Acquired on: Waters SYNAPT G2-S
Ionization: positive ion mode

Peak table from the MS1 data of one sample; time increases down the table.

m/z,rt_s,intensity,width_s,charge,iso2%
365.104,4,1.7e2,2,-,-
171.148,4,3.0e2,1,-,-
149.022,5,2.9e2,2,-,-
177.125,5,2.1e2,2,-,-
428.032,5,5.4e2,4,-,-
150.112,5,2.3e2,3,-,-
139.049,6,1.2e2,2,-,-
768.113,7,1.9e2,5,-,-
157.041,7,2.2e2,2,-,-
219.056,7,1.5e2,3,-,-
195.120,7,1.3e2,3,-,-
177.128,8,1.4e2,1,-,-
124.023,9,3.3e2,1,-,-
140.001,9,2.1e2,1,-,-
128.953,9,2.8e2,1,-,-
183.111,10,3.9e2,1,-,-
136.061,11,5.4e2,1,-,-
182.190,11,1.9e2,1,-,-
136.062,11,2.7e2,5,-,-
768.110,11,1.7e2,5,-,-
128.953,11,2.7e2,2,-,-
171.147,12,3.2e2,2,-,-
170.096,12,2.0e2,1,-,-
183.112,12,2.7e2,3,-,-
199.179,12,1.9e2,2,-,-
413.258,13,1.4e2,1,-,-
194.116,13,5.2e2,6,-,-
150.111,13,2.8e2,3,-,-
136.930,14,1.3e2,2,-,-
82.998,15,3.2e2,2,-,-
181.107,15,1.4e2,3,-,-
140.000,16,1.6e2,1,-,-
132.101,16,1.3e2,2,-,-
149.022,17,3.5e2,1,-,-
384.560,18,1.5e2,2,-,-
111.090,18,2.2e2,1,-,-
161.095,18,1.5e2,2,-,-
768.108,18,2.2e2,1,-,-
256.962,18,1.7e2,2,-,-
197.127,19,1.6e2,1,-,-
157.041,19,2.0e2,1,-,-
82.997,20,2.3e2,3,-,-
132.102,20,1.3e2,2,-,-
177.126,21,2.4e2,3,-,-
281.097,21,1.9e2,1,-,-
133.064,21,1.6e2,1,-,-
428.034,21,4.1e2,3,-,-
768.111,21,1.5e2,4,-,-
142.035,22,1.3e2,2,-,-
280.096,22,4.0e2,2,-,-
149.022,22,2.4e2,3,-,-
171.147,22,1.9e2,3,-,-
183.111,23,3.9e2,2,-,-
157.042,23,2.2e2,1,-,-
177.128,23,1.4e2,2,-,-
128.953,24,2.6e2,3,-,-
122.058,24,1.9e2,1,-,-
187.123,24,1.4e2,3,-,-
413.262,25,1.5e2,2,-,-
99.978,25,1.4e2,2,-,-
137.063,25,1.5e2,4,-,-
140.002,25,1.6e2,7,-,-
150.111,25,2.5e2,3,-,-
177.125,25,1.3e2,1,-,-
365.102,25,1.2e2,1,-,-
413.259,26,1.9e2,3,-,-
301.072,26,1.5e2,2,-,-
122.059,28,3.0e2,2,-,-
281.096,28,1.8e2,3,-,-
384.563,28,1.6e2,3,-,-
177.127,28,1.2e2,2,-,-
128.953,29,2.6e2,2,-,-
256.964,29,1.2e2,2,-,-
219.057,29,1.6e2,1,-,-
256.961,30,2.0e2,1,-,-
104.992,30,1.2e2,3,-,-
136.061,30,3.3e2,3,-,-
111.091,30,2.1e2,3,-,-
144.927,30,1.2e2,2,-,-
150.113,30,2.0e2,2,-,-
281.099,30,2.0e2,2,-,-
82.997,30,2.8e2,2,-,-
195.119,30,1.4e2,1,-,-
194.115,31,5.6e2,2,-,-
187.126,31,1.5e2,1,-,-
183.113,31,2.1e2,2,-,-
177.126,31,2.0e2,1,-,-
219.055,31,1.6e2,1,-,-
413.264,31,1.5e2,3,-,-
768.109,32,1.7e2,1,-,-
199.178,32,1.2e2,2,-,-
157.042,33,2.2e2,3,-,-
171.148,34,2.9e2,6,-,-
183.113,34,1.5e2,2,-,-
194.119,34,2.5e2,1,-,-
428.031,34,4.9e2,3,-,-
170.094,34,1.6e2,3,-,-
161.094,35,1.6e2,3,-,-
428.038,36,2.6e2,1,-,-
219.054,36,1.6e2,3,-,-
